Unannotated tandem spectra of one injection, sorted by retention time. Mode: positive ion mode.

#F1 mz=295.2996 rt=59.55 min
Strong (over 30%) | 225.001
Medium (10 to 30%) | 72.956,90.984,227.003
Weak (up to 10%) | 56.970

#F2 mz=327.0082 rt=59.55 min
Strong (over 30%) | 221.058,225.063,239.019
Medium (10 to 30%) | 98.961,227.137,234.179
Weak (up to 10%) | 56.960,72.974,90.021,91.059,154.047,233.037,233.804,237.903

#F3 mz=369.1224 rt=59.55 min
Strong (over 30%) | 73.027,91.028,101.070,110.990,129.036,130.039,147.000,285.002,285.980,301.986,356.044
Medium (10 to 30%) | 70.944,91.983,112.041

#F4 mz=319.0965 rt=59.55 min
Strong (over 30%) | 98.966,121.070
Medium (10 to 30%) | 95.047,112.870,122.952,203.257,209.007,225.106,243.257,245.108,261.081,291.246,301.017
Weak (up to 10%) | 142.087

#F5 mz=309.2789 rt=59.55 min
Strong (over 30%) | 58.963
Medium (10 to 30%) | 56.949
Weak (up to 10%) | 95.026,109.090,117.045,122.923,125.123,175.076

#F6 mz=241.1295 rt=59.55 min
Strong (over 30%) | 54.954,57.020,100.010,105.006,121.043,166.976,197.073,223.122
Medium (10 to 30%) | 71.010,80.988,107.119,111.133,113.942,148.956

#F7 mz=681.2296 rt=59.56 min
Strong (over 30%) | 166.978,221.028,225.069,239.144,295.205,298.894,324.831,436.995,486.133
Medium (10 to 30%) | 64.897,240.999,329.302,369.115,589.038

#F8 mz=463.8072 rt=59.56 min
Strong (over 30%) | 360.955,431.008
Medium (10 to 30%) | 90.943,342.874,358.971,360.039
Weak (up to 10%) | 72.993,74.981,148.920,223.128,344.874,420.061,425.899,431.375

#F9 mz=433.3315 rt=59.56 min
Strong (over 30%) | 56.941,71.083,72.097,85.070,153.068,201.118,213.198,234.137,280.291,292.999,334.238,375.343,390.125,399.016

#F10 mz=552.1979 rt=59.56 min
Strong (over 30%) | 149.029,166.884,221.157,223.106,225.023,227.005,239.074,240.119,241.134,297.052,371.166
Medium (10 to 30%) | 295.033,299.030,301.015

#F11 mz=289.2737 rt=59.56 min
Strong (over 30%) | 99.056
Medium (10 to 30%) | 54.932,57.001,81.056,83.051,95.060,121.061,123.073,133.136,135.134,171.118,191.074,217.179,271.211

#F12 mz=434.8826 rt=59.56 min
Strong (over 30%) | 98.933,100.045,213.872,326.049,393.760
Medium (10 to 30%) | 164.098,204.148,283.784,294.795,304.806,365.883,368.341,385.421,400.166

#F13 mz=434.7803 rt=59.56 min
Strong (over 30%) | 98.977,210.870
Medium (10 to 30%) | 202.047,209.061,213.047,322.756
Weak (up to 10%) | 91.021,184.048,298.967,323.128,334.980,366.818,379.739,390.043

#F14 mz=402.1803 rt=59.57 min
Strong (over 30%) | 99.127,100.059,221.092,222.112,225.017,226.017,239.057,240.039,296.166,300.053
Medium (10 to 30%) | 148.968,171.108,295.244,314.070

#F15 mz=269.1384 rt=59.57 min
Strong (over 30%) | 54.924,56.930,99.028,100.061
Medium (10 to 30%) | 55.969,158.156
Weak (up to 10%) | 59.028,69.096,70.950,135.006,152.065,197.918,241.993,252.186

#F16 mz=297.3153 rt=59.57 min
Strong (over 30%) | 54.997,224.973,227.050
Medium (10 to 30%) | 56.965,68.966,73.052,81.064,91.024,225.979,228.994,281.034,282.914
Weak (up to 10%) | 83.028,139.061

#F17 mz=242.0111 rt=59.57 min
Strong (over 30%) | 56.937,86.064,126.025,157.836,159.887,175.822,213.870,215.959
Medium (10 to 30%) | 45.920,68.953,95.871,143.018,199.973,207.155

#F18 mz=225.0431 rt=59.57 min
Strong (over 30%) | 54.981
Medium (10 to 30%) | 72.988
Weak (up to 10%) | 56.982,69.017,84.981,95.083,109.123,121.149,123.071,209.109

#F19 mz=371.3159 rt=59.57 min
Strong (over 30%) | 72.976,91.043,286.954,356.883
Medium (10 to 30%) | 111.036,129.006,130.055,168.933,283.173,284.878,285.944,301.065,355.223,357.332

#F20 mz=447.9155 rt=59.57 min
Strong (over 30%) | 91.128,98.998,148.995,208.906,210.907,318.749,320.788,359.870,362.095
Medium (10 to 30%) | 72.978,319.298,341.976,360.669,361.659

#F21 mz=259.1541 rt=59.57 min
Strong (over 30%) | 54.972,56.925,95.056,99.034,101.079,111.093,128.865,133.065,147.031,158.986,167.042,170.941,213.026,214.956

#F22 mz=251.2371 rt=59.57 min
Strong (over 30%) | 58.945
Medium (10 to 30%) | 98.947,149.082,233.178
Weak (up to 10%) | 57.055,95.050,117.083,120.103,133.130,152.987,162.989,174.884,215.236,227.855

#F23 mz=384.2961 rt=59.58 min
Strong (over 30%) | 56.991,58.911
Medium (10 to 30%) | 69.026,71.102,100.082,101.131,117.020,143.116,186.011,262.988,349.208,366.167
Weak (up to 10%) | 111.093,367.295

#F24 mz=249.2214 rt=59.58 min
Strong (over 30%) | 56.985,118.132,161.101,193.156
Medium (10 to 30%) | 58.941,95.022,121.108,133.105,137.110,160.167,174.997,189.071
Weak (up to 10%) | 69.007,176.148

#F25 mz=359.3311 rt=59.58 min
Strong (over 30%) | 99.028,100.095
Medium (10 to 30%) | 270.250
Weak (up to 10%) | 68.943,73.010,81.001,85.054,91.097,148.989,177.124,226.031,238.056,269.121,341.242

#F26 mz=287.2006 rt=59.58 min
Strong (over 30%) | 56.936,69.053,98.931,111.123,125.005,162.015,269.186
Medium (10 to 30%) | 97.136,156.970,160.984,163.039,213.092,217.911,229.265

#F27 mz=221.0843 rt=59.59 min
Strong (over 30%) | 149.000
Medium (10 to 30%) | 73.034,91.046
Weak (up to 10%) | 56.961,75.016,88.987,121.006,139.057,145.018,162.893,167.048,177.013,205.136,208.891

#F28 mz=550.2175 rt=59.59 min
Strong (over 30%) | 221.125,222.025,223.071,223.895,225.996,227.038,239.152,240.081,241.100,242.019,297.086,300.897,371.871,372.187

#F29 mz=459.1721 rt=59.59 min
Strong (over 30%) | 72.953,91.052,148.997,149.994,168.008,221.193,222.089,225.053,239.054,239.976,299.133,299.732,300.075
Medium (10 to 30%) | 225.920

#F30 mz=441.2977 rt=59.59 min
Strong (over 30%) | 99.012,352.084
Weak (up to 10%) | 315.026

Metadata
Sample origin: Homo sapiens
Instrument: Orbitrap Eclipse
Material: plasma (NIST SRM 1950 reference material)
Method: MS/MS in quadrupole linear ion trap
Study: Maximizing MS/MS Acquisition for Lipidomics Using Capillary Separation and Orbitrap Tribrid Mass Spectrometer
